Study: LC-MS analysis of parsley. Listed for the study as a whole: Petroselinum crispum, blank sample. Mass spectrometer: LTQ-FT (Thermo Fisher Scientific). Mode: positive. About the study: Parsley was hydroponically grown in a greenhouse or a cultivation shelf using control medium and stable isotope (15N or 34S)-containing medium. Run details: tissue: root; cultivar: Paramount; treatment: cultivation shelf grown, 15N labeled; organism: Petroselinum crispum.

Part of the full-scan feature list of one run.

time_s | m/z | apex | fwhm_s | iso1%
3128 | 827.2061 | 2.5e4 | 14 | 27
3128 | 380.1635 | 2.0e4 | 12 | -
3133 | 653.2247 | 6.4e4 | 17 | -
3133 | 476.1774 | 3.6e4 | 17 | 10
3138 | 465.2194 | 3.7e4 | 40 | 13
3138 | 533.2973 | 1.7e4 | 12 | 22
3138 | 561.2645 | 1.5e4 | 12 | 19
3140 | 497.2034 | 2.1e4 | 15 | 19
3140 | 456.1775 | 2.1e4 | 17 | 31
3145 | 789.3316 | 8.3e4 | 18 | 28
3145 | 757.3053 | 1.7e4 | 18 | 36
3145 | 431.6685 | 1.7e4 | 15 | -
3150 | 835.2690 | 2.7e4 | 15 | 25
3153 | 689.2479 | 1.9e4 | 23 | 24
3155 | 346.1348 | 2.1e4 | 15 | 23
3160 | 511.1224 | 6.9e4 | 17 | 13
3160 | 495.1482 | 5.3e4 | 17 | 14
3160 | 605.1155 | 3.2e4 | 17 | 18
3160 | 438.6580 | 1.7e4 | 30 | -
3160 | 518.2247 | 1.6e4 | 17 | 23
3168 | 940.0749 | 1.5e4 | 15 | 27
3170 | 329.1321 | 3.5e4 | 13 | 23
3170 | 207.1595 | 1.5e4 | 22 | -
3175 | 1021.3222 | 7.0e4 | 12 | 32
3178 | 351.1606 | 5.4e4 | 10 | 25
3178 | 727.2682 | 1.8e4 | 15 | 32
3180 | 454.6712 | 2.9e4 | 22 | -
3180 | 691.2636 | 2.2e4 | 12 | 23
3180 | 345.6365 | 1.5e4 | 12 | -
3183 | 653.2247 | 4.7e4 | 17 | 24
3183 | 437.2056 | 1.5e4 | 12 | 36
3183 | 680.1297 | 1.3e4 | 17 | 22
3185 | 919.2689 | 5.3e4 | 12 | 31
3188 | 585.2408 | 1.6e4 | 15 | 21
3188 | 744.2818 | 1.5e4 | 20 | -
3193 | 479.1562 | 4.6e4 | 15 | 15
3193 | 449.1698 | 3.1e4 | 20 | 4
3193 | 672.2556 | 1.9e4 | 13 | -
3195 | 745.2376 | 4.8e4 | 13 | 22
3195 | 483.2238 | 2.7e4 | 13 | 19
3206 | 845.2700 | 2.2e4 | 15 | 41
3208 | 605.1162 | 1.8e4 | 20 | 21
3211 | 1038.5388 | 6.4e4 | 12 | 101
3211 | 795.4561 | 6.1e4 | 12 | 26
3211 | 991.4471 | 4.9e4 | 12 | 100
3211 | 483.1360 | 4.1e4 | 12 | 14
3211 | 958.0131 | 3.2e4 | 12 | 17
3211 | 339.0931 | 2.7e4 | 12 | -
3213 | 1120.0656 | 9.0e4 | 12 | 123
3213 | 607.7580 | 6.6e4 | 17 | 50
3213 | 579.2581 | 5.2e4 | 17 | 44
3213 | 431.6686 | 3.7e4 | 13 | -
3213 | 974.5371 | 3.5e4 | 12 | 42
3213 | 501.1331 | 3.1e4 | 17 | 19
3213 | 615.3918 | 2.1e4 | 12 | 27
3218 | 587.2570 | 3.6e4 | 13 | 16
3221 | 835.3586 | 1.8e4 | 13 | 32
3221 | 859.2837 | 1.8e4 | 13 | 39
3226 | 551.3025 | 1.4e4 | 13 | 21
3226 | 709.3665 | 1.4e4 | 13 | 32
3228 | 777.3050 | 6.4e4 | 13 | 25
3231 | 745.2362 | 7.8e4 | 13 | 28
3231 | 875.2641 | 2.3e4 | 16 | 31
3236 | 803.2568 | 1.6e4 | 16 | 38
3241 | 665.1730 | 5.1e4 | 13 | 20
3241 | 324.2078 | 2.0e4 | 143 | -
3244 | 431.1589 | 1.7e4 | 13 | -
3247 | 651.2870 | 7.7e4 | 13 | 22
3247 | 483.2238 | 1.5e4 | 16 | 17
3249 | 571.3028 | 2.9e4 | 18 | 17
3249 | 682.3069 | 2.6e4 | 13 | -
3249 | 681.3556 | 1.5e4 | 13 | 25
3252 | 440.6661 | 1.7e4 | 46 | -
3254 | 845.2689 | 2.8e4 | 16 | 34
3254 | 438.6581 | 2.2e4 | 23 | -
3254 | 601.2777 | 1.4e4 | 13 | 20
3257 | 338.1375 | 4.3e4 | 10 | 25
3257 | 743.2633 | 3.9e4 | 18 | -
3260 | 744.2812 | 4.5e4 | 13 | -
3260 | 977.3111 | 1.3e4 | 31 | 39
3262 | 776.3084 | 1.5e4 | 13 | -
3262 | 804.3115 | 1.5e4 | 13 | -
3265 | 553.2511 | 2.5e4 | 13 | 16
3265 | 849.2997 | 1.4e4 | 15 | 39
3267 | 549.1774 | 2.1e4 | 17 | 19
3267 | 861.2848 | 1.5e4 | 13 | 30
3270 | 585.2408 | 5.8e4 | 14 | 16
3274 | 669.2210 | 6.2e4 | 16 | 23
3276 | 818.2926 | 1.8e4 | 19 | -
3276 | 775.2907 | 1.6e4 | 31 | 30
3279 | 597.2830 | 5.4e4 | 14 | 21
3281 | 857.3065 | 2.8e4 | 12 | 32
3281 | 613.2780 | 2.5e4 | 16 | 22
3281 | 431.6689 | 1.9e4 | 19 | -
3283 | 777.3193 | 3.6e4 | 12 | 23
3286 | 821.3040 | 5.9e4 | 34 | 26
3286 | 439.2469 | 1.7e4 | 12 | -
3286 | 807.2386 | 1.3e4 | 17 | 27
3288 | 399.1978 | 2.7e4 | 12 | 12
3291 | 1005.2708 | 8.9e4 | 15 | 42
3291 | 733.2006 | 1.4e4 | 12 | 48
3293 | 727.2690 | 1.8e4 | 13 | 25
3301 | 603.2511 | 2.5e4 | 13 | 20
3301 | 679.3402 | 1.7e4 | 13 | 22
3301 | 571.2618 | 1.4e4 | 15 | 22
3303 | 717.2831 | 6.0e4 | 15 | 23
3309 | 831.2361 | 7.4e4 | 13 | 29
3309 | 613.2765 | 4.9e4 | 18 | 19
3311 | 455.1695 | 2.8e4 | 18 | 7
3322 | 801.2773 | 1.5e4 | 21 | 24
3324 | 553.2506 | 6.6e4 | 18 | 18
3327 | 653.3032 | 4.8e4 | 13 | 24
3327 | 745.2898 | 3.4e4 | 16 | 21
3330 | 571.3026 | 4.1e4 | 19 | 16
3330 | 388.1479 | 1.6e4 | 16 | -
3330 | 723.2366 | 1.5e4 | 19 | 23
3335 | 324.2077 | 2.1e4 | 83 | -
3338 | 761.2701 | 2.5e4 | 18 | 22
3338 | 511.2402 | 1.8e4 | 13 | 16
3340 | 345.1270 | 4.0e4 | 16 | 21
3340 | 405.3269 | 2.3e4 | 13 | 15
3343 | 391.2852 | 1.7e4 | 589 | -
3346 | 587.2562 | 5.0e4 | 24 | 17
3348 | 439.3579 | 4.3e4 | 13 | 25
3348 | 802.2949 | 2.7e4 | 16 | -
3348 | 1106.5790 | 2.4e4 | 13 | 58
3348 | 927.4977 | 1.7e4 | 13 | 33
3353 | 793.2993 | 4.8e4 | 29 | 23
3353 | 743.2624 | 4.7e4 | 16 | 20
3359 | 603.2509 | 3.4e4 | 16 | 18
3366 | 479.1556 | 8.9e4 | 16 | 18
3366 | 729.2829 | 7.8e4 | 16 | 26
3366 | 511.2400 | 2.0e4 | 18 | 16
3366 | 511.2273 | 2.0e4 | 13 | 14
3369 | 817.2578 | 2.9e4 | 13 | 30
3369 | 589.2588 | 2.2e4 | 16 | 20
3372 | 583.2661 | 5.2e4 | 16 | 19
3372 | 627.2516 | 2.3e4 | 13 | 13
3372 | 324.2076 | 1.8e4 | 16 | -
3374 | 777.3047 | 5.5e4 | 21 | 23
3377 | 395.0984 | 1.8e4 | 23 | 15
3380 | 393.6461 | 1.7e4 | 8 | -
3382 | 393.1444 | 7.1e4 | 13 | -
3382 | 801.3000 | 1.8e4 | 13 | -
3385 | 974.5358 | 4.5e4 | 13 | 46
3385 | 795.4557 | 2.4e4 | 13 | 28
3387 | 597.2822 | 4.7e4 | 16 | 21
3387 | 437.2312 | 3.1e4 | 24 | 18
3387 | 324.2077 | 2.1e4 | 56 | -
3392 | 619.2822 | 9.6e4 | 27 | 22
3392 | 773.2675 | 6.0e4 | 16 | 27
3404 | 423.2285 | 1.9e4 | 35 | 22
3406 | 585.2766 | 5.9e4 | 13 | 17
3409 | 744.2801 | 4.3e4 | 19 | -
3412 | 729.3086 | 1.9e4 | 11 | 26
3412 | 399.1846 | 1.8e4 | 19 | 16
3414 | 585.2406 | 3.8e4 | 24 | 20
3417 | 743.2623 | 8.4e4 | 19 | -
3417 | 777.3041 | 6.0e4 | 16 | 25
3417 | 437.2310 | 2.1e4 | 24 | -
3422 | 583.2659 | 4.2e4 | 32 | 18
3422 | 549.1767 | 2.2e4 | 18 | 27
3433 | 775.2889 | 8.9e4 | 77 | 30
3433 | 595.3671 | 2.4e4 | 16 | 28
3433 | 439.2467 | 2.2e4 | 13 | 14
3436 | 857.2533 | 1.5e4 | 13 | 34
3438 | 653.3031 | 7.4e4 | 13 | 23
3438 | 885.2114 | 3.5e4 | 15 | 28
3438 | 471.2735 | 1.5e4 | 15 | 21
3441 | 372.1348 | 1.8e4 | 13 | -
3441 | 591.2881 | 1.5e4 | 13 | 20
3443 | 651.2890 | 3.2e4 | 12 | 21
3443 | 358.6598 | 2.3e4 | 15 | -
3443 | 717.3106 | 1.5e4 | 15 | 30
3448 | 569.2463 | 6.0e4 | 15 | 19
3448 | 392.6462 | 4.7e4 | 12 | -
3448 | 801.3005 | 4.5e4 | 15 | -
3448 | 785.2837 | 1.9e4 | 12 | 20
3448 | 394.1429 | 1.3e4 | 15 | 33
3451 | 729.3111 | 1.3e4 | 12 | 42
3458 | 439.3580 | 2.5e4 | 13 | 23
3461 | 819.2730 | 2.9e4 | 15 | 28
3466 | 305.1026 | 2.7e4 | 18 | 11
3466 | 565.2556 | 2.0e4 | 15 | 17
3466 | 335.1990 | 1.9e4 | 15 | 16
3466 | 833.3032 | 1.3e4 | 26 | 33
3466 | 763.2888 | 1.3e4 | 15 | 26
3468 | 746.2762 | 3.4e4 | 15 | -
3468 | 374.1633 | 3.3e4 | 13 | 23
3468 | 653.3035 | 1.9e4 | 13 | 26
3468 | 851.3139 | 1.6e4 | 23 | 31
3471 | 372.1344 | 7.0e4 | 15 | -
3471 | 742.2659 | 4.2e4 | 21 | -
3471 | 453.1401 | 3.5e4 | 15 | 14
3471 | 470.1669 | 2.0e4 | 15 | 18
3476 | 475.2861 | 1.5e4 | 13 | 15
3484 | 805.2923 | 4.7e4 | 13 | -
3486 | 667.3194 | 9.4e4 | 23 | 28
3489 | 587.2569 | 3.9e4 | 15 | 15
3491 | 568.2492 | 5.7e4 | 13 | -
